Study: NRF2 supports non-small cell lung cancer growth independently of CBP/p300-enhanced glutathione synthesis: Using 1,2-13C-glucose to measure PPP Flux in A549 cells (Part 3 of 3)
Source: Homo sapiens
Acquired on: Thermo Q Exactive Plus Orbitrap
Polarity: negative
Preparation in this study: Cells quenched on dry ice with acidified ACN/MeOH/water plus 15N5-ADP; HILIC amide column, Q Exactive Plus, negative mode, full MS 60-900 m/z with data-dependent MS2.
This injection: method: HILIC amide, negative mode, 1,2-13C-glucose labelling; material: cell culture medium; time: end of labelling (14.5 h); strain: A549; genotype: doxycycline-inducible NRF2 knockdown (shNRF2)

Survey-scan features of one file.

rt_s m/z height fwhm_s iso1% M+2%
306 92.024 1.6e5 1 - -
306 122.035 1.5e5 6 - -
306 116.886 1.2e5 3 - -
306 121.040 9.0e4 9 - -
306 125.899 1.9e5 2 - -
307 310.902 3.7e5 67 - -
307 383.066 4.0e5 19 - -
308 106.040 1.2e6 2 - -
308 68.013 3.8e5 2 - -
308 97.039 2.2e5 2 - -
308 286.912 3.4e5 43 - -
308 78.958 3.2e5 91 - -
308 511.090 2.4e5 10 103 -
308 388.561 1.7e5 7 - -
308 288.909 1.4e5 22 - -
308 125.899 1.3e5 2 - -
308 310.648 9.9e4 10 - -
308 306.251 8.4e4 9 - -
308 378.564 8.4e4 2 - -
308 135.944 1.4e6 7 - -
308 383.568 2.2e5 11 - -
308 61.972 1.4e5 2 - -
308 116.887 1.1e5 2 - -
308 116.933 3.5e5 6 - -
308 306.452 1.4e5 2 - -
308 116.923 1.3e5 2 - -
308 155.063 8.0e4 5 - -
309 99.924 1.9e5 5 - -
309 62.003 1.5e5 3 - -
309 456.995 1.3e5 24 - -
310 106.040 1.3e6 2 - -
311 383.818 8.0e4 8 - -
311 388.561 1.3e5 3 - -
312 248.986 1.1e5 9 - -
312 125.899 1.6e5 6 - -
312 310.848 9.1e4 2 - -
312 371.058 8.6e4 4 - -
312 155.063 8.6e4 5 - -
312 120.021 2.5e5 7 - -
312 155.007 8.6e4 3 - -
314 116.933 3.3e5 2 - -
314 76.969 1.3e5 50 - -
314 234.921 1.2e5 16 - -
314 383.317 3.9e5 22 23 -
314 389.063 8.2e4 15 - -
315 125.899 1.5e5 4 - -
315 137.026 8.1e4 17 - -
315 173.003 1.7e5 7 - -
315 116.933 2.9e5 2 - -
315 306.452 1.3e5 3 - -
315 154.994 1.2e5 75 - -
316 106.040 1.3e6 1 - -
316 109.039 3.5e5 1 - -
316 107.035 1.0e5 4 - -
316 148.051 8.7e4 1 - -
317 248.986 9.6e4 2 - -
317 210.931 5.6e5 62 - -
317 252.978 1.2e5 12 - -
317 116.923 1.1e5 7 - -
317 95.979 8.7e4 2 - -
317 135.944 1.6e6 7 - -
317 116.933 3.9e5 2 - -
317 355.978 1.6e5 33 - -
317 315.928 1.1e5 9 - -
317 155.063 8.8e4 3 - -
318 116.968 1.3e5 3 - -
318 290.894 1.0e5 3 - -
318 135.944 1.5e6 3 - -
318 420.902 9.7e4 23 - -
318 271.547 9.5e4 3 - -
318 116.923 8.5e4 7 - -
318 95.951 5.6e5 19 - -
318 116.933 3.5e5 3 - -
319 120.021 1.9e5 2 - -
319 383.819 9.7e4 1 - -
319 125.899 1.8e5 3 - -
319 310.848 9.7e4 3 - -
320 120.021 2.1e5 3 - -
321 62.003 1.6e5 3 - -
321 60.031 1.5e5 3 - -
322 148.051 1.2e5 2 - -
322 130.040 9.1e4 3 - -
322 250.981 2.4e5 24 - -
322 155.005 1.3e5 3 - -
322 117.928 1.4e6 2 - -
323 116.933 3.1e5 2 - -
323 61.019 1.4e5 2 - -
323 125.899 1.7e5 4 - -
323 155.007 9.2e4 16 - -
324 65.013 1.4e6 10 - -
324 68.013 4.2e5 1 - -
324 97.039 1.9e5 1 - -
324 92.024 1.5e5 1 - -
324 122.035 1.2e5 1 - -
324 107.024 9.1e4 1 - -
324 120.056 7.9e4 5 - -
324 134.035 9.4e4 2 - -
325 135.944 1.5e6 5 - -
325 125.899 1.5e5 3 - -
325 116.923 1.2e5 2 - -
325 295.920 8.0e4 6 - -
325 208.934 1.4e6 61 - -
325 94.979 1.2e6 80 - -
325 116.933 3.5e5 2 - -
325 174.992 1.5e5 26 - -
325 116.886 1.2e5 5 - -
325 127.896 1.1e5 4 - -
325 248.986 9.1e4 5 - -
325 313.931 8.4e5 63 - -
325 136.990 4.8e5 41 - -
325 139.937 1.0e5 17 - -
325 248.960 9.1e4 28 - -
325 132.867 9.0e4 13 - -
325 383.818 8.0e4 3 - -
325 135.944 1.6e6 3 - -
325 169.877 1.7e5 23 - -
325 220.970 1.2e5 7 - -
325 303.013 1.2e5 12 - -
326 117.928 1.5e6 2 - -
326 116.968 1.1e5 3 - -
326 283.046 8.9e4 10 - -
326 368.871 8.8e4 8 - -
326 120.021 1.6e5 4 - -
326 155.063 8.0e4 4 - -
327 339.904 1.8e5 90 - -
327 114.935 7.5e5 76 - -
327 278.000 6.6e5 58 - -
327 129.055 3.7e5 8 - -
327 125.899 1.6e5 3 - -
327 63.991 1.4e5 24 - -
327 135.944 1.5e6 3 - -
327 96.968 1.5e6 25 - -
327 116.933 3.8e5 2 - -
327 120.020 1.8e5 2 - -
327 149.944 1.3e5 3 - -
328 388.562 1.7e5 1 - -
328 76.969 1.3e5 14 - -
328 154.938 9.1e4 3 - -
328 354.086 8.5e4 4 - -
328 137.939 6.4e5 66 - -
328 134.046 5.1e5 29 - -
328 248.986 9.5e4 3 - -
328 218.963 8.2e4 18 - -
328 116.932 8.2e4 6 - -
329 217.011 1.4e5 25 - -
329 316.982 1.1e5 42 - -
329 391.908 1.6e5 7 - -
329 125.899 1.6e5 2 - -
329 116.933 2.9e5 3 - -
330 116.923 9.1e4 3 - -
330 155.063 8.4e4 4 - -
331 125.899 1.7e5 4 - -
331 135.944 1.3e6 3 - -
331 91.029 5.7e5 76 - -
331 107.035 1.3e5 4 - -
332 138.042 8.1e4 4 - -
332 248.986 8.9e4 5 - -
332 116.933 3.0e5 2 - -
332 62.003 1.8e5 3 - -
332 155.063 8.5e4 3 - -
333 120.021 1.5e5 4 - -
333 135.944 1.4e6 6 - -
334 125.899 1.7e5 5 - -
334 123.055 1.7e5 4 - -
334 121.040 1.1e5 1 - -
334 123.019 8.0e4 7 - -
335 120.021 1.3e5 5 - -
335 239.201 8.2e4 6 - -
336 116.933 3.1e5 3 - -
336 117.927 1.2e6 1 - -
336 60.019 2.1e5 3 - -
336 61.971 1.8e5 2 - -
336 107.024 1.9e5 3 - -
336 60.001 1.6e5 5 - -
336 130.040 1.3e5 4 - -
337 134.035 1.5e5 3 - -
337 117.927 1.5e6 1 - -
337 68.013 7.1e5 6 - -
337 109.039 6.9e5 3 - -
337 97.039 3.0e5 6 - -
337 136.050 2.2e5 3 - -
337 110.035 2.1e5 4 - -
337 139.050 1.5e5 2 - -
337 108.019 1.0e5 2 - -
337 140.045 1.0e5 2 - -
337 65.997 9.1e4 2 - -
337 175.061 8.1e4 2 - -
337 129.055 3.5e5 8 - -
338 105.045 1.2e5 10 - -
338 155.063 9.7e4 4 - -
339 135.944 1.3e6 2 - -
339 117.927 1.3e6 2 - -
339 155.005 1.9e5 4 - -
339 116.968 9.0e4 4 - -
339 125.899 2.1e5 5 - -
339 132.056 1.4e5 4 - -
339 155.007 8.8e4 8 - -
340 116.933 3.1e5 2 - -
340 113.034 9.5e4 2 - -
340 125.899 1.5e5 2 - -
340 120.021 1.2e5 2 - -
340 116.886 9.1e4 5 - -
340 117.927 1.3e6 2 - -
340 135.944 1.3e6 2 - -
340 383.317 2.1e5 3 - -
340 384.389 1.8e5 3 - -
341 233.924 1.8e5 65 - -
341 388.812 8.7e4 2 - -
341 155.063 8.6e4 2 - -
342 125.899 1.6e5 2 - -
342 217.011 1.2e5 5 - -
343 117.927 1.1e6 7 - -
343 155.063 7.9e4 4 - -
343 116.968 8.5e4 3 - -
344 130.040 1.1e5 4 - -
344 155.007 9.1e4 4 - -
345 116.933 3.1e5 2 - -
345 125.899 1.5e5 2 - -
345 217.011 9.8e4 2 - -
346 137.026 8.0e4 6 - -
346 143.107 1.6e5 34 - -
347 60.031 1.5e5 5 - -
347 155.063 8.8e4 5 - -
347 169.876 1.3e5 4 - -
348 125.899 2.0e5 4 - -
349 425.123 2.0e5 36 20 -
349 129.055 3.7e5 33 - -
349 117.927 8.4e5 3 - -
350 116.933 2.9e5 6 - -
350 217.011 1.2e5 4 - -
351 125.899 2.2e5 2 - -
351 136.050 1.9e5 13 - -
351 121.040 1.1e5 5 - -
351 117.927 8.1e5 5 - -
352 125.899 1.4e5 1 - -
352 155.045 8.6e4 5 - -
352 155.063 8.4e4 4 - -
352 65.013 1.1e6 7 - -
352 92.024 2.6e5 5 - -
352 124.050 1.9e5 5 - -
352 60.031 1.4e5 4 - -
352 138.042 1.2e5 6 - -
352 120.056 1.2e5 5 - -
352 163.062 1.2e5 3 - -
352 108.019 1.2e5 3 - -
352 166.061 9.2e4 3 - -
353 123.901 5.7e5 55 - -
353 116.933 3.0e5 2 - -
354 173.103 2.7e5 18 - -
354 469.161 9.1e4 11 - -
355 62.003 1.3e5 3 - -
356 186.076 1.3e5 17 - -
356 327.086 9.0e4 28 - -
356 147.011 4.0e5 83 - -
356 398.124 2.8e5 30 22 -
356 116.933 2.7e5 3 - -
356 125.899 2.0e5 8 - -
357 121.040 8.7e4 3 - -
358 60.019 2.1e5 2 - -
358 60.014 8.9e4 1 - -
358 97.039 2.3e5 7 - -
358 60.001 1.4e5 4 - -
359 116.933 2.8e5 3 - -
359 169.876 1.3e5 2 - -
360 68.013 7.7e5 1 - -
360 117.927 7.8e5 2 - -
360 116.933 2.4e5 1 - -
360 155.063 8.1e4 3 - -
360 125.899 1.9e5 3 - -
361 155.007 8.2e4 7 - -
362 135.944 8.8e5 2 - -
362 117.927 9.1e5 1 - -
363 96.968 1.2e6 12 - -
363 155.063 8.4e4 5 - -
363 273.891 1.1e5 8 - -
364 116.968 8.6e4 5 - -
364 135.944 1.3e6 2 - -
364 410.083 7.9e4 3 - -
365 94.979 1.1e6 24 4 -
365 117.927 1.3e6 4 - -
365 96.968 1.3e6 2 - -
365 134.046 4.6e5 21 - -
365 136.990 4.3e5 22 - -
365 125.899 1.9e5 3 - -
365 217.011 1.3e5 23 - -
365 328.071 1.0e5 8 - -
365 377.062 3.8e5 49 - -
365 116.933 3.2e5 5 - -
367 282.545 1.4e5 8 - -
367 135.944 1.6e6 3 - -
367 116.886 9.7e4 4 - -
367 376.734 8.3e4 5 - -
368 511.091 9.8e4 5 96 -
368 155.063 8.2e4 3 - -
368 125.899 1.7e5 5 - -
368 116.968 1.0e5 3 - -
368 288.040 8.6e4 2 - -
369 117.927 1.4e6 3 - -
369 116.933 3.0e5 2 - -
369 383.317 1.6e5 3 - -
369 116.923 8.3e4 7 - -
370 134.046 4.2e5 5 - -
370 61.019 1.2e5 1 - -
370 388.562 9.4e4 2 - -
370 117.927 1.5e6 3 - -
370 112.954 1.8e5 34 - -
370 125.899 1.6e5 4 - -
371 365.054 3.3e5 36 12 -
371 122.035 2.1e5 6 - -
371 137.035 1.5e5 4 - -
371 125.034 1.4e5 9 - -
371 134.035 1.4e5 7 - -
371 148.051 1.4e5 8 - -
371 86.023 1.0e5 9 - -
371 127.050 9.8e4 4 - -
371 130.040 8.9e4 6 - -
371 60.019 1.9e5 3 - -
371 138.042 1.2e5 9 - -
371 135.944 1.6e6 1 - -
372 155.063 9.0e4 4 - -
372 116.933 3.0e5 3 - -
372 76.969 1.2e5 25 - -
373 155.007 8.9e4 14 - -
373 383.568 9.1e4 3 - -
373 288.040 9.1e4 3 - -
373 65.013 1.1e6 38 - -
373 68.013 7.3e5 3 - -
373 98.023 5.5e5 6 - -
373 134.046 4.7e5 13 - -
373 95.024 2.4e5 7 - -
373 102.018 1.9e5 6 - -
373 111.019 1.8e5 31 - -
373 107.024 1.8e5 6 - -
373 113.034 1.7e5 9 - -
373 282.795 1.2e5 3 - -
373 65.997 1.0e5 3 - -
373 139.050 9.8e4 9 - -
374 108.019 1.2e5 6 - -
374 85.003 9.2e4 10 - -
374 119.024 8.5e4 4 - -
374 84.008 8.0e4 4 - -
374 125.899 1.5e5 3 - -
374 123.019 1.1e5 6 - -
374 128.034 9.7e4 12 - -
375 60.031 1.5e5 3 - -
375 410.083 1.0e5 2 - -
375 155.063 9.0e4 4 - -
376 116.933 3.4e5 4 - -
376 384.724 1.0e5 2 - -
376 364.562 8.0e4 15 - -
377 125.899 1.6e5 3 - -
377 116.886 1.1e5 3 - -
377 288.040 9.3e4 4 - -
377 137.026 8.7e4 17 - -
378 125.899 1.5e5 1 - -
378 164.011 3.5e5 40 - -
378 122.035 2.0e5 1 - -
378 121.040 9.6e4 6 - -
379 134.035 1.3e5 2 - -
379 123.055 1.0e5 6 - -
379 60.019 2.3e5 5 - -
379 60.031 1.3e5 5 - -
379 116.968 1.0e5 5 - -
379 155.063 9.9e4 5 - -
380 146.965 4.0e5 45 - -
380 116.933 3.6e5 3 - -
380 96.968 1.4e6 68 - -
380 125.899 1.7e5 4 - -
381 117.018 3.9e5 41 - -
381 282.795 9.0e4 2 - -
381 140.045 8.5e4 2 - -
381 68.013 7.3e5 2 - -
381 75.007 3.8e5 2 - -
381 92.024 2.5e5 2 - -
381 113.034 1.9e5 2 - -
381 99.019 1.6e5 2 - -
383 125.899 1.9e5 5 - -
383 169.086 8.3e4 8 - -
383 76.969 1.3e5 6 - -
383 154.946 1.5e6 33 - -
383 142.016 1.7e5 4 - -
384 388.812 9.6e4 3 - -
385 122.035 1.4e5 2 - -
385 114.018 1.4e5 6 - -
385 94.979 1.2e6 10 - -
385 99.924 1.7e5 17 - -
385 125.899 1.9e5 9 - -
386 106.040 7.0e5 5 - -
386 98.023 6.6e5 5 - -
386 116.034 1.8e5 3 - -
386 107.024 1.4e5 3 - -
387 288.040 1.1e5 2 - -
388 164.512 8.3e4 6 - -
388 76.969 1.3e5 4 - -
388 116.887 9.9e4 2 - -
388 154.995 8.0e4 2 - -
388 113.023 7.9e4 7 - -
388 61.972 1.6e5 2 - -
388 116.969 1.0e5 2 - -
388 116.923 9.5e4 2 - -
